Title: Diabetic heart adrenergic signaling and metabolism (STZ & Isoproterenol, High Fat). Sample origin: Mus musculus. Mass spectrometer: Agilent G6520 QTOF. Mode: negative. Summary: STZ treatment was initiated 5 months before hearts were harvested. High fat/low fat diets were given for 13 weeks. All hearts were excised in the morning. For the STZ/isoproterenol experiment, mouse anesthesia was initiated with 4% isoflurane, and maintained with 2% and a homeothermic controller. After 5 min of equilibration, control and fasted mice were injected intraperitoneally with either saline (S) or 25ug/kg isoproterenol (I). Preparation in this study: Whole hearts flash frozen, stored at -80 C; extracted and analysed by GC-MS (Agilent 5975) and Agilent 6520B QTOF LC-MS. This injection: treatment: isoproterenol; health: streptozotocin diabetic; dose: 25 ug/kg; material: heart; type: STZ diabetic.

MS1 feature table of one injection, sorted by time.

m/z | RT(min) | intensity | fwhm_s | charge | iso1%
282.240 | 1.30 | 1.1e3 | 18 | - | -
271.088 | 1.37 | 9.9e2 | 32 | - | -
851.472 | 1.39 | 9.4e2 | 51 | - | -
248.964 | 1.44 | 1.0e3 | 7 | - | -
465.112 | 1.45 | 1.0e3 | 6 | - | -
650.552 | 1.47 | 1.2e3 | 11 | - | -
618.559 | 1.50 | 2.1e3 | 62 | 1 | 54
285.086 | 1.50 | 1.6e3 | 82 | - | -
702.473 | 1.50 | 1.1e3 | 42 | - | -
677.462 | 1.50 | 9.6e2 | 41 | - | -
227.190 | 1.50 | 8.7e2 | 15 | - | -
726.513 | 1.50 | 8.2e2 | 25 | 1 | 59
331.252 | 1.52 | 1.4e3 | 85 | - | -
391.267 | 1.52 | 8.8e2 | 10 | - | -
650.546 | 1.54 | 1.6e3 | 18 | 1 | 47
565.518 | 1.54 | 1.6e3 | 83 | - | -
600.212 | 1.54 | 1.3e3 | 44 | - | -
624.534 | 1.54 | 1.2e3 | 83 | 1 | 40
248.960 | 1.54 | 9.8e2 | 10 | - | -
652.530 | 1.54 | 9.4e2 | 28 | - | -
407.140 | 1.54 | 9.3e2 | 49 | - | -
327.218 | 1.55 | 2.4e3 | 56 | - | -
592.541 | 1.55 | 1.5e3 | 23 | 1 | 25
896.593 | 1.55 | 8.4e2 | 13 | - | -
309.209 | 1.57 | 1.9e3 | 13 | - | -
644.571 | 1.57 | 1.1e3 | 37 | - | -
817.570 | 1.57 | 1.0e3 | 15 | 1 | 76
774.516 | 1.57 | 9.5e2 | 52 | - | -
653.517 | 1.57 | 8.6e2 | 16 | - | -
672.521 | 1.60 | 9.4e2 | 27 | - | -
683.560 | 1.62 | 1.2e3 | 78 | - | -
684.572 | 1.63 | 1.5e3 | 33 | - | -
275.094 | 1.63 | 1.1e3 | 26 | - | -
817.604 | 1.63 | 1.1e3 | 8 | - | -
122.960 | 1.65 | 4.1e3 | 16 | - | -
813.495 | 1.65 | 1.0e3 | 14 | - | -
958.210 | 1.65 | 9.3e2 | 10 | - | -
199.795 | 1.65 | 8.0e2 | 13 | - | -
339.021 | 1.67 | 1.7e3 | 9 | - | -
388.117 | 1.67 | 1.6e3 | 8 | - | -
208.923 | 1.67 | 1.3e3 | 14 | - | -
345.074 | 1.68 | 4.3e3 | 9 | 1 | 21
331.087 | 1.68 | 1.6e3 | 8 | - | -
116.957 | 1.68 | 1.5e3 | 9 | - | -
389.110 | 1.68 | 1.3e3 | 5 | - | -
288.053 | 1.68 | 9.8e2 | 6 | - | -
174.050 | 1.68 | 8.6e2 | 18 | - | -
607.349 | 1.68 | 7.9e2 | 8 | - | -
274.039 | 1.70 | 3.0e3 | 10 | - | -
325.011 | 1.70 | 2.9e3 | 10 | - | -
188.928 | 1.70 | 2.1e3 | 15 | - | -
286.896 | 1.70 | 1.5e3 | 7 | - | -
317.079 | 1.70 | 9.8e2 | 9 | - | -
160.832 | 1.70 | 9.3e2 | 15 | - | -
198.946 | 1.70 | 8.7e2 | 16 | - | -
276.037 | 1.72 | 1.5e3 | 9 | - | -
138.932 | 1.72 | 1.1e3 | 16 | - | -
407.259 | 1.72 | 9.1e2 | 9 | - | -
232.986 | 1.72 | 9.1e2 | 8 | - | -
472.226 | 1.72 | 9.0e2 | 8 | - | -
204.901 | 1.72 | 8.7e2 | 15 | - | -
232.912 | 1.73 | 2.9e3 | 12 | - | -
432.236 | 1.73 | 9.5e2 | 13 | - | -
162.830 | 1.73 | 8.1e2 | 14 | - | -
872.527 | 1.77 | 1.0e3 | 11 | 1 | 81
195.800 | 1.78 | 1.4e3 | 19 | - | -
116.959 | 1.78 | 1.4e3 | 8 | - | -
246.888 | 1.78 | 9.3e2 | 9 | - | -
141.008 | 1.80 | 2.7e3 | 15 | - | -
575.304 | 1.80 | 2.1e3 | 20 | - | -
197.797 | 1.80 | 1.9e3 | 19 | - | -
523.271 | 1.80 | 1.2e3 | 12 | - | -
549.279 | 1.82 | 1.4e3 | 17 | - | -
519.238 | 1.82 | 1.0e3 | 7 | - | -
698.487 | 1.82 | 8.1e2 | 9 | - | -
675.449 | 1.83 | 1.2e3 | 10 | 1 | 44
621.294 | 1.83 | 1.1e3 | 8 | - | -
469.205 | 1.83 | 8.8e2 | 7 | - | -
701.470 | 1.85 | 2.1e3 | 10 | 1 | 57
441.244 | 1.85 | 1.3e3 | 7 | - | -
487.262 | 1.85 | 1.2e3 | 20 | - | -
537.255 | 1.85 | 9.0e2 | 15 | - | -
603.489 | 1.87 | 1.7e3 | 14 | - | -
547.276 | 1.87 | 1.6e3 | 20 | 1 | 51
576.306 | 1.87 | 1.1e3 | 21 | - | -
503.236 | 1.87 | 1.0e3 | 6 | - | -
480.290 | 1.88 | 3.2e3 | 22 | - | -
584.334 | 1.88 | 2.2e3 | 11 | - | -
457.218 | 1.88 | 2.2e3 | 15 | - | -
277.046 | 1.88 | 1.6e3 | 7 | - | -
495.224 | 1.88 | 1.3e3 | 10 | - | -
508.239 | 1.88 | 1.2e3 | 13 | - | -
542.296 | 1.88 | 9.6e2 | 12 | - | -
455.199 | 1.88 | 8.9e2 | 6 | - | -
433.223 | 1.90 | 4.1e3 | 15 | 1 | 29
566.301 | 1.90 | 2.6e3 | 18 | 1 | 46
577.315 | 1.90 | 2.3e3 | 19 | - | -
441.119 | 1.90 | 1.6e3 | 10 | 1 | 47
551.304 | 1.90 | 1.6e3 | 7 | - | -
603.937 | 1.90 | 1.4e3 | 27 | - | -
660.236 | 1.90 | 1.3e3 | 9 | - | -
493.213 | 1.90 | 1.1e3 | 19 | - | -
621.300 | 1.90 | 1.1e3 | 19 | - | -
508.311 | 1.90 | 9.5e2 | 16 | - | -
460.237 | 1.90 | 9.5e2 | 13 | - | -
560.308 | 1.90 | 9.3e2 | 5 | - | -
529.258 | 1.90 | 8.9e2 | 21 | - | -
662.273 | 1.90 | 8.5e2 | 13 | - | -
630.513 | 1.92 | 2.7e3 | 11 | - | -
457.223 | 1.92 | 2.3e3 | 17 | - | -
494.302 | 1.92 | 1.7e3 | 12 | - | -
493.202 | 1.92 | 1.4e3 | 8 | - | -
894.571 | 1.92 | 1.2e3 | 24 | - | -
152.987 | 1.92 | 1.1e3 | 17 | - | -
519.252 | 1.92 | 9.8e2 | 14 | - | -
435.236 | 1.93 | 2.7e3 | 15 | - | -
504.288 | 1.93 | 2.0e3 | 18 | - | -
583.344 | 1.93 | 1.5e3 | 10 | - | -
550.290 | 1.93 | 1.2e3 | 18 | - | -
357.916 | 1.93 | 1.2e3 | 19 | - | -
116.955 | 1.93 | 1.0e3 | 16 | - | -
314.085 | 1.93 | 8.2e2 | 10 | - | -
564.515 | 1.95 | 4.0e3 | 16 | 1 | 43
579.319 | 1.95 | 3.7e3 | 19 | - | -
598.292 | 1.95 | 3.5e3 | 17 | 1 | 60
585.323 | 1.95 | 2.6e3 | 17 | - | -
157.114 | 1.95 | 1.7e3 | 15 | - | -
521.254 | 1.95 | 1.4e3 | 22 | - | -
341.197 | 1.95 | 1.3e3 | 16 | - | -
509.238 | 1.95 | 1.1e3 | 10 | - | -
693.945 | 1.95 | 1.1e3 | 39 | - | -
591.305 | 1.95 | 8.7e2 | 13 | - | -
118.896 | 1.95 | 8.3e2 | 13 | - | -
439.236 | 1.97 | 4.3e3 | 28 | 1 | 29
473.202 | 1.97 | 3.4e3 | 18 | - | -
581.936 | 1.97 | 2.9e3 | 18 | 1 | 20
393.246 | 1.97 | 2.3e3 | 17 | - | -
513.208 | 1.97 | 1.9e3 | 11 | - | -
112.044 | 1.97 | 1.4e3 | 20 | - | -
513.294 | 1.97 | 1.0e3 | 9 | - | -
574.291 | 1.97 | 8.5e2 | 18 | - | -
465.125 | 1.97 | 8.4e2 | 6 | - | -
443.239 | 1.97 | 8.3e2 | 7 | - | -
417.275 | 1.98 | 3.3e3 | 10 | - | -
582.344 | 1.98 | 3.2e3 | 8 | - | -
462.275 | 1.98 | 3.2e3 | 19 | - | -
168.057 | 1.98 | 2.9e3 | 24 | - | -
630.503 | 1.98 | 2.5e3 | 7 | - | -
645.572 | 1.98 | 1.5e3 | 13 | - | -
279.111 | 1.98 | 1.4e3 | 13 | - | -
419.247 | 1.98 | 1.2e3 | 9 | - | -
324.274 | 1.98 | 9.4e2 | 11 | - | -
289.128 | 2.00 | 2.3e3 | 25 | - | -
265.098 | 2.00 | 2.0e3 | 18 | - | -
528.288 | 2.00 | 1.6e3 | 11 | - | -
326.288 | 2.00 | 1.4e3 | 14 | - | -
60.989 | 2.00 | 1.3e3 | 22 | - | -
892.573 | 2.00 | 1.2e3 | 19 | 1 | 68
116.901 | 2.00 | 9.7e2 | 12 | - | -
343.210 | 2.00 | 9.7e2 | 13 | - | -
350.290 | 2.00 | 9.4e2 | 12 | - | -
463.284 | 2.02 | 4.2e3 | 18 | - | -
277.203 | 2.02 | 3.1e3 | 15 | - | -
390.241 | 2.02 | 3.0e3 | 14 | - | -
816.525 | 2.02 | 1.8e3 | 20 | - | -
817.596 | 2.02 | 1.8e3 | 21 | - | -
269.228 | 2.02 | 1.6e3 | 14 | - | -
295.241 | 2.02 | 1.4e3 | 12 | - | -
870.570 | 2.02 | 1.3e3 | 15 | - | -
751.518 | 2.02 | 9.8e2 | 8 | - | -
705.964 | 2.02 | 8.5e2 | 16 | - | -
146.072 | 2.02 | 8.0e2 | 20 | - | -
644.570 | 2.03 | 3.2e3 | 14 | - | -
211.072 | 2.03 | 3.2e3 | 14 | - | -
307.249 | 2.03 | 2.6e3 | 13 | - | -
144.037 | 2.03 | 2.3e3 | 19 | - | -
123.004 | 2.03 | 2.1e3 | 18 | - | -
242.167 | 2.03 | 1.7e3 | 18 | - | -
326.292 | 2.03 | 1.3e3 | 12 | - | -
298.260 | 2.03 | 1.1e3 | 11 | - | -
521.261 | 2.03 | 1.0e3 | 7 | - | -
775.520 | 2.03 | 9.4e2 | 14 | - | -
537.268 | 2.03 | 9.3e2 | 9 | - | -
449.166 | 2.03 | 8.7e2 | 6 | - | -
845.623 | 2.03 | 8.0e2 | 16 | - | -
552.300 | 2.05 | 4.0e3 | 8 | - | -
254.208 | 2.05 | 2.4e3 | 12 | - | -
446.176 | 2.05 | 2.4e3 | 15 | - | -
345.266 | 2.05 | 2.2e3 | 13 | - | -
672.528 | 2.05 | 1.6e3 | 18 | - | -
279.105 | 2.05 | 1.3e3 | 8 | - | -
311.222 | 2.07 | 3.6e3 | 15 | 1 | 31
134.040 | 2.07 | 2.0e3 | 15 | - | -
632.567 | 2.07 | 1.8e3 | 15 | - | -
403.290 | 2.07 | 1.5e3 | 7 | - | -
306.239 | 2.07 | 1.5e3 | 15 | - | -
278.112 | 2.07 | 1.3e3 | 22 | - | -
366.312 | 2.07 | 1.2e3 | 9 | - | -
553.175 | 2.07 | 9.9e2 | 7 | - | -
192.058 | 2.07 | 9.5e2 | 16 | - | -
599.210 | 2.08 | 3.5e3 | 15 | 1 | 54
287.147 | 2.10 | 3.5e3 | 22 | - | -
213.113 | 2.10 | 2.8e3 | 12 | - | -
257.226 | 2.10 | 1.9e3 | 14 | - | -
479.162 | 2.10 | 1.5e3 | 11 | 1 | 45
373.043 | 2.10 | 9.6e2 | 13 | - | -
371.050 | 2.12 | 3.5e3 | 10 | - | -
648.602 | 2.12 | 3.3e3 | 11 | 1 | 37
285.086 | 2.12 | 3.2e3 | 10 | - | -
634.589 | 2.12 | 2.9e3 | 14 | 1 | 59
725.509 | 2.12 | 2.8e3 | 17 | 1 | 66
263.104 | 2.12 | 2.7e3 | 15 | - | -
473.365 | 2.12 | 2.7e3 | 6 | 1 | 32
311.277 | 2.12 | 2.7e3 | 14 | - | -
149.001 | 2.12 | 2.3e3 | 12 | - | -
240.048 | 2.12 | 2.2e3 | 9 | - | -
462.341 | 2.12 | 2.2e3 | 7 | - | -
708.614 | 2.12 | 2.0e3 | 8 | - | -
694.602 | 2.12 | 2.0e3 | 7 | - | -
359.103 | 2.12 | 1.8e3 | 10 | - | -
553.309 | 2.12 | 1.6e3 | 7 | - | -
624.537 | 2.12 | 1.4e3 | 17 | - | -
91.016 | 2.12 | 1.4e3 | 6 | - | -
715.558 | 2.12 | 1.3e3 | 11 | - | -
445.348 | 2.13 | 2.3e3 | 10 | - | -
675.487 | 2.13 | 2.0e3 | 13 | - | -
163.051 | 2.13 | 1.0e3 | 7 | - | -
850.472 | 2.15 | 4.4e3 | 5 | - | -
260.059 | 2.15 | 3.1e3 | 15 | - | -
222.087 | 2.15 | 3.0e3 | 23 | - | -
898.579 | 2.15 | 2.7e3 | 4 | - | -
774.517 | 2.15 | 2.7e3 | 11 | 1 | 56
108.989 | 2.15 | 2.7e3 | 22 | - | -
698.497 | 2.15 | 2.1e3 | 6 | - | -
751.528 | 2.15 | 1.6e3 | 7 | - | -
778.538 | 2.15 | 1.6e3 | 12 | - | -
699.500 | 2.15 | 1.6e3 | 13 | - | -
593.344 | 2.15 | 1.6e3 | 5 | - | -
438.234 | 2.15 | 1.4e3 | 10 | - | -
779.543 | 2.15 | 1.3e3 | 18 | - | -
744.539 | 2.15 | 1.2e3 | 15 | - | -
804.552 | 2.15 | 9.6e2 | 15 | - | -
906.443 | 2.15 | 9.5e2 | 9 | - | -
788.512 | 2.15 | 9.1e2 | 14 | - | -
864.447 | 2.15 | 9.0e2 | 10 | - | -
821.597 | 2.17 | 4.3e3 | 16 | - | -
847.580 | 2.17 | 3.4e3 | 14 | - | -
816.525 | 2.17 | 3.3e3 | 12 | - | -
849.614 | 2.17 | 2.8e3 | 7 | - | -
820.568 | 2.17 | 2.6e3 | 11 | - | -
819.590 | 2.17 | 2.5e3 | 13 | - | -
767.520 | 2.17 | 1.8e3 | 18 | - | -
768.513 | 2.17 | 1.5e3 | 17 | - | -
746.493 | 2.17 | 1.3e3 | 12 | - | -
808.543 | 2.17 | 1.2e3 | 7 | - | -
858.557 | 2.17 | 1.2e3 | 4 | 1 | 68
724.509 | 2.17 | 1.2e3 | 25 | - | -
780.538 | 2.17 | 1.1e3 | 14 | 1 | 67
835.579 | 2.17 | 9.6e2 | 12 | - | -
770.525 | 2.17 | 8.5e2 | 5 | - | -
243.051 | 2.17 | 8.2e2 | 10 | - | -
611.373 | 2.17 | 8.1e2 | 6 | - | -
753.512 | 2.18 | 4.1e3 | 11 | 1 | 70
669.544 | 2.18 | 3.4e3 | 16 | - | -
365.231 | 2.18 | 3.4e3 | 9 | - | -
796.553 | 2.18 | 2.9e3 | 7 | - | -
1009.709 | 2.18 | 2.0e3 | 9 | 1 | 52
1168.215 | 2.18 | 1.5e3 | 5 | 1 | 57
689.481 | 2.18 | 1.4e3 | 4 | - | -
575.306 | 2.18 | 1.3e3 | 16 | - | -
613.396 | 2.18 | 1.3e3 | 6 | - | -
825.566 | 2.18 | 1.1e3 | 9 | - | -
421.285 | 2.18 | 1.1e3 | 10 | - | -
864.626 | 2.18 | 1.0e3 | 6 | - | -
943.169 | 2.18 | 8.1e2 | 5 | - | -
269.047 | 2.18 | 8.0e2 | 15 | - | -
1091.206 | 2.18 | 7.9e2 | 13 | 1 | 79
1165.221 | 2.20 | 4.3e3 | 15 | 1 | 70
587.300 | 2.20 | 3.5e3 | 14 | 1 | 46
421.126 | 2.20 | 3.3e3 | 12 | 1 | 21
1163.222 | 2.20 | 3.0e3 | 15 | 1 | 103
818.583 | 2.20 | 2.0e3 | 24 | - | -
513.318 | 2.20 | 1.9e3 | 7 | - | -
577.320 | 2.20 | 1.8e3 | 8 | - | -
836.591 | 2.20 | 1.2e3 | 6 | 1 | 67
1007.695 | 2.20 | 1.2e3 | 8 | - | -
797.540 | 2.20 | 1.2e3 | 13 | - | -
441.239 | 2.20 | 1.1e3 | 7 | - | -
449.156 | 2.20 | 1.0e3 | 17 | - | -
215.022 | 2.20 | 1.0e3 | 12 | - | -
745.532 | 2.20 | 8.9e2 | 13 | - | -
687.568 | 2.21 | 3.5e3 | 6 | - | -
279.034 | 2.21 | 2.8e3 | 13 | - | -
688.561 | 2.21 | 1.8e3 | 7 | - | -
646.569 | 2.21 | 1.7e3 | 4 | - | -
734.522 | 2.21 | 1.6e3 | 13 | - | -
698.537 | 2.21 | 1.5e3 | 12 | - | -
756.516 | 2.21 | 1.3e3 | 14 | - | -
421.201 | 2.21 | 1.2e3 | 10 | - | -
935.587 | 2.21 | 1.1e3 | 7 | 1 | 74
639.419 | 2.21 | 9.2e2 | 6 | - | -
304.051 | 2.21 | 8.7e2 | 8 | - | -
824.950 | 2.21 | 8.5e2 | 12 | - | -
730.503 | 2.23 | 3.1e3 | 12 | - | -
124.000 | 2.23 | 2.6e3 | 13 | - | -
844.564 | 2.23 | 1.8e3 | 11 | - | -
615.874 | 2.23 | 1.0e3 | 8 | - | -
832.604 | 2.23 | 1.0e3 | 11 | 1 | 68
760.523 | 2.23 | 9.5e2 | 13 | - | -
858.569 | 2.23 | 8.6e2 | 8 | - | -
769.539 | 2.23 | 8.0e2 | 9 | - | -
877.923 | 2.25 | 1.0e3 | 7 | - | -
691.503 | 2.25 | 9.5e2 | 12 | - | -
738.312 | 2.25 | 8.7e2 | 11 | - | -
1121.661 | 2.26 | 2.9e3 | 10 | 1 | 83
674.560 | 2.26 | 1.5e3 | 12 | - | -
613.876 | 2.26 | 1.2e3 | 23 | - | -
281.033 | 2.26 | 1.1e3 | 6 | - | -
827.548 | 2.26 | 1.1e3 | 12 | 1 | 82
135.886 | 2.26 | 9.9e2 | 10 | - | -
590.303 | 2.26 | 8.8e2 | 5 | - | -
733.518 | 2.28 | 3.1e3 | 14 | - | -
991.920 | 2.28 | 2.3e3 | 15 | 1 | 26
709.523 | 2.28 | 2.0e3 | 14 | 1 | 45
735.531 | 2.28 | 1.6e3 | 12 | - | -
551.311 | 2.28 | 1.5e3 | 7 | - | -
636.189 | 2.28 | 1.3e3 | 18 | - | -
752.533 | 2.28 | 1.3e3 | 14 | - | -
697.510 | 2.28 | 1.2e3 | 9 | - | -
984.963 | 2.28 | 1.1e3 | 14 | - | -
1017.187 | 2.28 | 9.1e2 | 13 | - | -
687.551 | 2.30 | 4.0e3 | 7 | - | -
757.522 | 2.30 | 2.3e3 | 13 | 1 | 58
637.185 | 2.30 | 1.7e3 | 15 | - | -
708.517 | 2.30 | 1.5e3 | 6 | - | -
689.492 | 2.30 | 1.5e3 | 7 | - | -
737.314 | 2.30 | 1.1e3 | 11 | - | -
711.916 | 2.31 | 2.3e3 | 16 | - | -
713.550 | 2.31 | 1.6e3 | 16 | - | -
759.537 | 2.31 | 1.4e3 | 13 | - | -
717.503 | 2.31 | 1.3e3 | 12 | - | -
691.950 | 2.31 | 1.2e3 | 16 | - | -
728.529 | 2.31 | 9.9e2 | 9 | - | -
889.934 | 2.31 | 8.7e2 | 13 | - | -
841.937 | 2.33 | 4.1e3 | 15 | - | -
661.469 | 2.33 | 3.6e3 | 15 | 1 | 49
711.542 | 2.33 | 3.1e3 | 14 | 1 | 52
755.513 | 2.33 | 2.4e3 | 13 | - | -
1159.954 | 2.33 | 2.1e3 | 16 | 1 | 29
129.021 | 2.33 | 2.1e3 | 4 | - | -
395.080 | 2.33 | 1.9e3 | 11 | - | -
1121.981 | 2.33 | 1.6e3 | 21 | 1 | 34
515.132 | 2.33 | 1.6e3 | 9 | 1 | 48
663.476 | 2.33 | 1.5e3 | 11 | - | -
604.507 | 2.33 | 1.5e3 | 7 | - | -
749.517 | 2.33 | 1.5e3 | 5 | - | -
618.519 | 2.33 | 1.4e3 | 5 | - | -
737.537 | 2.33 | 1.3e3 | 14 | - | -
1009.971 | 2.33 | 1.2e3 | 19 | - | -
397.076 | 2.33 | 9.1e2 | 10 | - | -
993.921 | 2.33 | 9.1e2 | 13 | - | -
321.061 | 2.35 | 4.3e3 | 8 | - | -
136.883 | 2.35 | 3.5e3 | 12 | - | -
635.186 | 2.35 | 2.6e3 | 16 | - | -
751.538 | 2.35 | 2.3e3 | 13 | - | -
1112.948 | 2.35 | 2.0e3 | 20 | - | -
646.559 | 2.35 | 1.9e3 | 7 | - | -
323.062 | 2.35 | 1.6e3 | 5 | - | -
745.898 | 2.35 | 9.4e2 | 16 | - | -
877.913 | 2.35 | 8.7e2 | 14 | - | -
367.228 | 2.36 | 4.3e3 | 4 | - | -
279.037 | 2.36 | 2.7e3 | 4 | - | -
519.091 | 2.36 | 2.2e3 | 4 | - | -
660.237 | 2.36 | 2.0e3 | 5 | - | -
278.162 | 2.36 | 2.0e3 | 6 | - | -
331.252 | 2.38 | 3.6e3 | 6 | - | -
514.284 | 2.38 | 3.6e3 | 4 | 1 | 27
1171.603 | 2.38 | 3.2e3 | 5 | - | -
129.020 | 2.38 | 2.6e3 | 11 | - | -
838.528 | 2.38 | 2.6e3 | 10 | 1 | 45
307.249 | 2.38 | 2.1e3 | 9 | - | -
205.025 | 2.38 | 1.9e3 | 4 | - | -
603.502 | 2.38 | 1.7e3 | 11 | - | -
465.106 | 2.38 | 1.5e3 | 9 | - | -
546.292 | 2.38 | 1.5e3 | 10 | - | -
788.514 | 2.38 | 1.5e3 | 36 | - | -
1185.688 | 2.38 | 1.1e3 | 15 | - | -
579.533 | 2.38 | 1.0e3 | 10 | - | -
146.073 | 2.38 | 9.2e2 | 4 | - | -
747.494 | 2.38 | 8.3e2 | 5 | - | -
1125.633 | 2.40 | 4.5e3 | 7 | 1 | 63
303.218 | 2.40 | 3.6e3 | 6 | 1 | 23
271.089 | 2.40 | 3.2e3 | 5 | - | -
285.085 | 2.40 | 2.8e3 | 13 | - | -
224.057 | 2.40 | 2.3e3 | 8 | - | -
1062.546 | 2.40 | 2.1e3 | 4 | - | -
305.233 | 2.40 | 2.0e3 | 8 | - | -
309.208 | 2.40 | 1.4e3 | 6 | - | -
638.546 | 2.40 | 1.3e3 | 11 | - | -
648.595 | 2.40 | 1.0e3 | 4 | - | -
